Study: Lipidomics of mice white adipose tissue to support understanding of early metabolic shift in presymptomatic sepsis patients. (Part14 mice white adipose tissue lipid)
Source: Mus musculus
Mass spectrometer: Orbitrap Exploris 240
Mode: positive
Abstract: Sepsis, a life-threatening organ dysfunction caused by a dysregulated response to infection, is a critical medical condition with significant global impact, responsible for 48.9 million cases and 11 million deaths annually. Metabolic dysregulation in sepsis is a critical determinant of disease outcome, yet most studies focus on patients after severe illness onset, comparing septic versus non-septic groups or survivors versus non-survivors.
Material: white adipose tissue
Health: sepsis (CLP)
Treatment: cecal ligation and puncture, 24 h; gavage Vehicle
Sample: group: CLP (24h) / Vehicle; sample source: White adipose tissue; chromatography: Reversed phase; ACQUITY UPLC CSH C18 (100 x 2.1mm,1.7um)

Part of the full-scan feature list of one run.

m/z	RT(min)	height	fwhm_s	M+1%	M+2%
956.790	14.47	1.1e6	5	80	-
1369.164	14.47	1.0e6	3	97	84
746.630	14.47	1.0e6	8	45	-
681.544	14.47	8.3e5	3	37	-
1372.600	14.47	7.1e5	3	-	-
1389.308	14.47	7.0e5	4	116	-
1395.395	14.47	7.0e5	3	-	-
1370.207	14.47	6.9e5	3	-	-
768.687	14.47	6.4e5	3	-	-
1369.209	14.47	5.2e5	3	196	-
288.922	14.47	5.0e5	55	-	-
704.619	14.47	4.5e5	3	-	-
928.759	14.48	5.1e6	6	59	23
1070.329	14.48	4.7e6	3	102	94
933.716	14.48	2.3e6	6	65	22
970.807	14.48	9.1e5	6	56	26
1368.163	14.48	6.8e5	3	-	-
626.572	14.48	5.8e5	4	-	-
718.634	14.49	8.7e5	5	49	-
984.823	14.49	8.5e5	8	81	34
652.588	14.50	1.1e6	5	54	-
714.604	14.50	7.8e5	4	47	-
708.706	14.50	4.5e5	3	-	-
670.611	14.51	5.4e6	4	50	-
721.718	14.51	3.8e6	4	56	-
630.619	14.51	2.7e6	5	55	-
829.716	14.51	1.4e6	6	45	16
686.585	14.51	8.1e5	4	-	-
657.544	14.51	6.7e5	5	-	-
592.676	14.58	7.6e6	4	48	11
906.260	14.58	2.0e6	3	-	-
907.261	14.58	2.0e6	3	85	42
677.512	14.58	1.7e6	4	51	22
659.559	14.58	1.3e6	5	-	-
1322.322	14.58	9.8e5	18	122	-
638.572	14.58	8.4e5	5	39	-
777.601	14.58	5.1e5	4	-	-
961.747	14.58	4.4e5	5	67	-
712.644	14.59	6.3e6	4	48	15
661.538	14.59	3.8e6	4	43	12
698.630	14.59	3.2e6	4	51	11
772.645	14.59	1.3e6	5	56	-
784.643	14.59	6.8e5	13	50	-
900.767	14.59	5.8e5	5	-	-
732.614	14.59	5.5e5	4	-	-
1357.318	14.59	4.6e5	6	-	-
654.603	14.60	2.4e6	4	39	-
919.736	14.60	1.7e6	7	55	24
650.644	14.60	1.5e6	4	50	-
678.604	14.60	1.2e6	5	53	-
858.719	14.60	1.0e6	7	70	-
863.674	14.60	5.7e5	6	52	-
1245.437	14.61	7.1e6	4	99	64
703.528	14.61	7.1e6	5	49	15
1244.436	14.61	5.5e6	4	-	-
1352.119	14.61	1.7e6	4	93	45
1230.405	14.61	1.5e6	4	97	76
890.319	14.61	1.4e6	4	68	64
1216.400	14.61	1.2e6	3	91	107
1229.400	14.61	7.9e5	5	-	-
383.316	14.61	4.3e5	3	-	-
202.078	14.62	3.9e6	9	15	-
624.629	14.62	5.3e5	4	57	-
877.728	14.62	5.1e5	5	-	-
1378.133	14.63	2.4e6	3	103	47
269.226	14.63	1.3e6	5	25	-
203.086	14.63	1.0e6	9	-	-
409.331	14.63	6.6e5	5	-	-
834.717	14.63	6.3e5	20	56	-
1356.321	14.63	4.7e5	7	-	-
1404.149	14.64	2.5e6	4	87	50
884.735	14.64	2.2e6	5	68	-
1206.304	14.64	1.9e6	4	92	73
941.800	14.64	1.2e6	4	-	-
1262.371	14.64	1.2e6	4	102	79
1260.375	14.64	5.6e5	3	104	-
905.665	14.64	5.2e5	5	-	-
926.782	14.64	4.6e5	7	-	-
1430.165	14.65	1.2e6	4	100	46
1204.314	14.65	1.0e6	3	112	-
776.676	14.67	7.4e6	7	51	18
762.660	14.67	6.3e6	7	49	-
755.559	14.67	5.6e6	7	53	18
889.689	14.67	1.0e6	6	53	-
662.644	14.67	4.4e5	5	45	-
706.635	14.68	8.5e5	5	60	-
668.655	14.68	7.0e5	4	46	-
1498.464	14.69	4.4e6	3	117	-
1471.431	14.69	2.5e6	3	96	72
658.611	14.69	2.4e6	3	40	-
618.618	14.69	1.9e6	4	50	-
1470.430	14.69	1.7e6	3	-	-
709.718	14.69	1.7e6	4	65	13
1484.436	14.69	1.7e6	4	123	-
878.742	14.69	1.0e6	7	-	-
1464.330	14.69	6.4e5	3	116	77
716.618	14.69	5.7e5	3	-	-
1483.428	14.69	5.6e5	5	-	-
1446.158	14.69	5.0e5	5	66	-
1056.275	14.69	4.6e5	3	80	84
636.629	14.70	6.1e6	4	48	10
765.603	14.70	3.3e6	5	55	15
816.708	14.70	3.2e6	5	57	24
781.575	14.70	2.1e6	5	48	23
680.619	14.70	1.4e6	5	53	-
789.679	14.70	1.1e6	5	-	-
1444.165	14.70	7.7e5	3	-	-
685.574	14.70	7.2e5	3	33	-
1442.165	14.70	4.5e5	3	-	-
930.817	14.70	4.5e5	3	-	-
910.752	14.71	6.1e6	5	64	-
620.634	14.71	2.8e6	4	52	11
802.692	14.71	2.6e6	5	58	19
693.723	14.71	1.8e6	5	51	-
966.812	14.72	3.8e6	4	62	-
915.705	14.72	2.8e6	5	70	-
746.629	14.72	2.5e6	4	49	-
938.782	14.72	1.3e6	5	72	-
931.681	14.72	1.1e6	4	65	-
952.799	14.72	1.1e6	4	71	-
751.588	14.72	6.2e5	4	55	-
826.654	14.73	5.0e5	4	-	-
814.669	14.74	1.5e6	3	-	-
777.602	14.74	8.3e5	3	62	-
830.684	14.74	5.3e5	8	71	-
800.677	14.74	5.0e5	5	71	-
772.645	14.75	2.8e6	5	52	-
1144.347	14.75	2.1e6	3	105	-
872.708	14.75	5.3e5	3	40	-
793.574	14.75	5.2e5	4	52	-
1008.364	14.78	3.8e6	4	84	77
828.709	14.78	2.5e6	5	64	-
807.589	14.78	1.6e6	4	53	22
946.804	14.78	9.9e5	7	62	26
904.758	14.79	5.2e6	8	67	22
842.724	14.79	3.6e6	5	82	29
791.616	14.79	3.3e6	4	58	14
909.716	14.79	2.8e6	7	54	-
814.693	14.79	1.8e6	4	69	-
670.598	14.79	1.4e6	5	42	-
1370.383	14.79	7.3e5	4	-	-
802.652	14.79	4.6e5	3	-	-
930.773	14.80	9.3e6	6	64	31
912.766	14.80	6.2e6	5	63	-
935.732	14.80	4.7e6	6	61	19
968.828	14.80	4.0e6	5	63	-
917.720	14.80	3.0e6	5	60	-
1272.128	14.80	2.9e6	3	89	34
986.838	14.80	2.4e6	6	69	26
951.705	14.80	1.9e6	7	65	25
972.821	14.80	1.9e6	5	69	27
960.821	14.80	1.8e6	7	53	25
958.803	14.80	1.7e6	7	70	-
867.704	14.80	1.5e6	7	61	-
933.695	14.80	1.1e6	5	-	-
954.815	14.80	1.1e6	5	74	-
925.689	14.80	1.0e6	8	70	42
726.660	14.80	7.3e5	5	51	22
715.545	14.80	6.1e5	3	59	-
647.559	14.81	9.2e6	5	40	9
607.566	14.81	6.5e6	3	40	9
752.676	14.81	4.6e6	4	53	14
663.533	14.81	2.3e6	4	40	13
738.660	14.81	2.1e6	4	46	14
701.568	14.81	1.7e6	5	53	-
666.604	14.81	1.4e6	5	47	-
884.734	14.81	1.1e6	5	51	-
684.651	14.81	1.1e6	4	37	-
717.543	14.81	9.1e5	5	51	-
1298.144	14.81	8.4e5	4	76	31
341.305	14.81	8.2e5	5	-	-
1458.231	14.81	6.3e5	11	-	-
625.577	14.81	6.1e5	3	44	-
828.668	14.81	5.3e5	3	-	-
698.665	14.81	4.5e5	3	-	-
694.635	14.82	5.5e6	5	47	10
860.734	14.82	2.2e6	6	61	-
894.723	14.82	2.1e6	11	-	-
692.619	14.82	8.7e5	4	52	-
633.582	14.82	8.6e5	5	35	-
1462.231	14.82	7.0e5	11	-	-
853.729	14.82	6.8e5	7	-	-
1324.160	14.82	5.6e5	4	90	-
668.619	14.83	5.4e6	5	41	16
778.692	14.83	3.9e6	6	54	15
699.590	14.83	1.9e6	5	51	-
865.688	14.83	1.1e6	5	62	-
743.558	14.83	9.7e5	7	52	-
879.744	14.83	7.9e5	13	-	-
836.677	14.83	5.2e5	5	47	-
710.665	14.83	4.4e5	5	49	-
673.574	14.84	2.7e6	5	44	11
920.739	14.84	2.3e6	12	-	-
727.584	14.84	2.1e6	7	54	15
1208.292	14.84	9.8e5	5	-	-
689.549	14.84	8.5e5	5	42	-
652.588	14.84	8.2e5	5	49	-
878.687	14.84	5.1e5	5	75	-
910.751	14.84	4.9e5	5	-	-
1318.455	14.85	3.6e6	3	125	-
1304.423	14.85	8.1e5	4	117	108
1303.418	14.85	5.3e5	3	-	-
961.751	14.85	5.0e5	10	-	-
657.543	14.85	4.3e5	4	37	-
1290.421	14.87	9.3e5	3	121	108
817.634	14.88	1.1e6	5	53	18
1459.233	14.88	9.0e5	11	127	107
812.676	14.89	3.0e6	7	65	-
748.645	14.89	2.6e6	9	55	-
854.729	14.89	7.0e5	11	49	-
833.606	14.89	6.5e5	5	58	-
683.559	14.89	5.2e5	6	54	-
862.692	14.89	4.5e5	9	-	-
608.634	14.90	1.5e6	4	46	-
725.606	14.90	1.5e6	4	42	-
678.604	14.90	1.5e6	6	51	-
681.724	14.90	8.0e5	4	46	-
753.601	14.90	7.8e5	8	53	-
1279.333	14.90	6.7e5	3	94	73
795.589	14.90	6.1e5	5	51	-
868.743	14.90	6.0e5	8	-	-
1278.332	14.90	5.0e5	3	-	-
741.579	14.90	4.5e5	3	52	-
720.650	14.91	3.4e6	4	52	-
774.659	14.91	3.3e6	5	57	-
980.278	14.91	1.1e6	4	88	82
779.617	14.91	1.0e6	7	74	19
672.627	14.93	6.7e6	4	44	13
723.734	14.93	6.3e6	4	54	12
632.634	14.93	5.3e6	4	46	-
921.750	14.93	3.4e6	7	54	-
973.865	14.93	1.2e6	3	27	-
937.721	14.93	1.0e6	5	56	-
688.600	14.93	8.1e5	4	48	-
840.706	14.93	7.3e5	7	-	-
715.560	14.93	5.8e5	3	-	-
838.747	14.93	4.5e5	7	42	-
694.635	14.94	5.3e6	4	49	12
707.739	14.94	1.9e6	5	53	9
958.846	14.94	1.4e6	5	63	-
709.717	14.94	9.4e5	4	53	-
965.338	14.94	7.9e5	3	80	56
964.338	14.94	7.9e5	4	-	-
936.711	14.94	7.0e5	5	-	-
900.767	14.94	6.6e5	5	64	-
634.649	14.95	2.6e6	5	48	13
1309.217	14.95	1.2e6	5	98	77
880.749	14.95	7.3e5	12	55	-
722.665	14.95	5.2e5	9	57	-
758.670	14.96	3.4e6	6	52	11
744.654	14.96	2.8e6	7	48	18
737.546	14.96	2.5e6	76	35	12
1308.216	14.96	9.2e5	5	-	-
654.603	14.96	9.1e5	5	50	-
1366.281	14.96	6.0e5	4	76	53
786.700	14.96	5.0e5	6	52	-
721.578	14.97	6.9e6	5	49	13
732.617	14.97	1.2e6	8	50	-
800.717	14.97	7.3e5	5	56	-
659.559	14.97	4.7e5	5	53	-
800.676	14.99	1.2e6	9	68	-
684.614	15.00	3.8e6	8	43	-
865.768	15.00	1.9e6	5	-	-
740.676	15.00	1.8e6	8	53	14
817.608	15.00	1.7e6	4	-	-
1218.365	15.00	1.3e6	4	93	106
920.824	15.00	1.2e6	6	-	-
689.569	15.00	8.2e5	5	42	-
726.660	15.00	6.2e5	8	54	-
682.633	15.00	6.0e5	8	-	-
856.745	15.00	4.9e5	8	48	-
816.602	15.00	4.8e5	4	-	-
794.620	15.00	4.5e5	3	-	-
766.692	15.01	9.0e6	5	57	17
715.585	15.01	5.0e6	5	40	11
752.676	15.01	4.1e6	5	44	14
731.559	15.01	1.9e6	4	46	15
814.660	15.01	1.7e6	4	-	-
928.798	15.01	1.7e6	9	65	-
932.829	15.01	1.1e6	4	65	-
843.650	15.01	9.1e5	13	52	-
836.732	15.01	6.4e5	11	49	-
685.575	15.01	5.9e5	6	40	-
886.750	15.02	8.4e6	5	59	-
942.812	15.02	6.6e6	8	68	-
895.735	15.02	4.2e6	6	56	-
891.706	15.02	3.3e6	4	55	-
680.619	15.02	1.8e6	6	41	-
907.681	15.02	1.2e6	6	72	-
874.750	15.02	6.1e5	6	-	-
859.621	15.02	5.0e5	10	66	-
968.828	15.03	7.9e6	5	69	-
741.600	15.03	6.9e6	6	49	12
917.721	15.03	5.0e6	5	60	-
757.575	15.03	2.8e6	6	49	22
940.797	15.03	2.7e6	6	68	-
954.814	15.03	2.4e6	4	66	-
933.696	15.03	1.8e6	6	62	-
826.692	15.03	8.1e5	20	66	-
920.772	15.03	7.5e5	3	-	-
1399.267	15.03	5.5e5	16	87	-
936.819	15.03	4.9e5	7	-	-
778.692	15.04	5.5e6	6	53	-
885.639	15.04	7.0e5	4	61	26
862.749	15.06	3.2e6	18	59	-
948.823	15.06	5.3e5	5	61	-
888.714	15.06	5.1e5	7	60	-
975.842	15.06	4.8e5	8	-	-
818.722	15.07	8.1e6	8	60	20
767.616	15.07	7.4e6	5	55	14
804.708	15.07	4.8e6	6	53	-
906.774	15.07	4.6e6	7	63	32
783.590	15.07	3.2e6	5	51	16
1082.383	15.07	2.9e6	3	100	84
911.730	15.07	1.9e6	4	-	-
620.707	15.07	1.1e6	3	38	-
880.758	15.07	1.1e6	5	78	-
927.704	15.07	8.1e5	6	47	32
962.837	15.07	7.8e5	9	62	-
806.684	15.07	6.3e5	4	68	-
857.663	15.07	5.4e5	4	78	-
893.720	15.08	4.0e6	6	-	-
1392.473	15.08	3.6e6	4	130	-
852.708	15.08	3.2e6	5	61	-
937.746	15.08	1.9e6	8	51	-
909.693	15.08	1.5e6	5	53	-
832.697	15.08	1.1e6	4	61	-
872.714	15.08	8.6e5	3	52	-
953.719	15.08	7.9e5	9	53	28
960.819	15.08	7.1e5	9	79	-
896.682	15.08	7.1e5	7	32	-
802.653	15.08	6.5e5	3	-	-
1378.443	15.08	6.1e5	4	110	103
798.734	15.08	5.7e5	5	73	-
1364.437	15.08	4.4e5	3	96	-
666.604	15.08	4.3e5	5	45	-
932.788	15.09	5.8e6	7	60	31
748.645	15.09	1.1e6	4	-	-
828.668	15.09	7.8e5	5	51	-
989.858	15.09	7.2e5	9	-	-
871.821	15.09	4.7e5	3	66	-
838.693	15.10	3.1e6	18	64	-
652.661	15.10	1.0e6	3	48	-
974.836	15.10	7.9e5	8	-	-
854.702	15.11	8.9e6	4	59	19
840.686	15.11	8.9e6	4	64	17
809.606	15.11	5.9e6	5	55	20
919.737	15.11	5.9e6	5	54	-
833.584	15.11	3.4e6	4	60	26
935.710	15.11	1.7e6	5	62	-
962.780	15.11	6.9e5	8	82	-
970.843	15.12	8.2e6	5	58	-
817.708	15.12	4.5e6	10	-	-
956.829	15.12	2.4e6	5	62	-
940.741	15.12	1.1e6	12	54	-
622.650	15.12	7.7e5	4	53	-
695.739	15.12	4.6e5	4	-	-
850.749	15.12	4.4e5	6	-	-
858.714	15.14	9.1e5	5	55	-
895.678	15.15	1.0e6	8	-	-
988.854	15.15	7.8e5	10	-	-
708.650	15.16	1.2e6	3	45	-
911.655	15.16	4.9e5	16	82	38
664.660	15.16	4.9e5	5	52	-
864.708	15.17	7.1e6	8	59	-
869.664	15.17	1.6e6	5	48	-
885.637	15.17	8.7e5	6	62	-
1491.007	15.17	7.2e5	4	76	-
910.750	15.17	5.0e5	10	-	-
878.778	15.17	4.7e5	10	52	-
920.770	15.18	1.2e6	4	-	-
880.698	15.18	1.1e6	7	47	-
897.750	15.18	9.2e5	8	-	-
835.621	15.19	6.4e6	5	58	22
906.716	15.19	1.8e6	5	66	-
1055.298	15.19	7.3e5	3	97	65
1054.297	15.19	6.3e5	4	-	-
936.766	15.19	5.9e5	12	-	-
991.765	15.19	5.6e5	4	65	-
990.757	15.19	5.0e5	4	-	-
948.769	15.19	4.4e5	9	-	-
928.796	15.20	2.3e6	4	60	-
984.860	15.20	1.2e6	5	75	-
1440.990	15.20	1.2e6	5	79	41
1293.386	15.20	8.7e5	3	101	91
694.634	15.20	5.3e5	8	40	-
934.749	15.20	4.7e5	4	-	-
668.620	15.21	7.3e5	5	51	-
1292.386	15.21	6.7e5	3	-	-
914.727	15.21	6.4e5	5	64	-
930.813	15.23	3.2e6	11	60	-
904.797	15.23	2.2e6	7	50	22
932.831	15.23	2.0e6	7	-	-
923.766	15.23	2.0e6	7	45	14
934.848	15.23	6.4e5	7	-	-
1039.357	15.23	5.5e5	3	88	-
910.700	15.23	5.3e5	11	-	-
909.751	15.23	5.0e5	6	-	-
855.742	15.23	4.8e5	6	-	-
1467.006	15.24	8.0e6	4	94	44
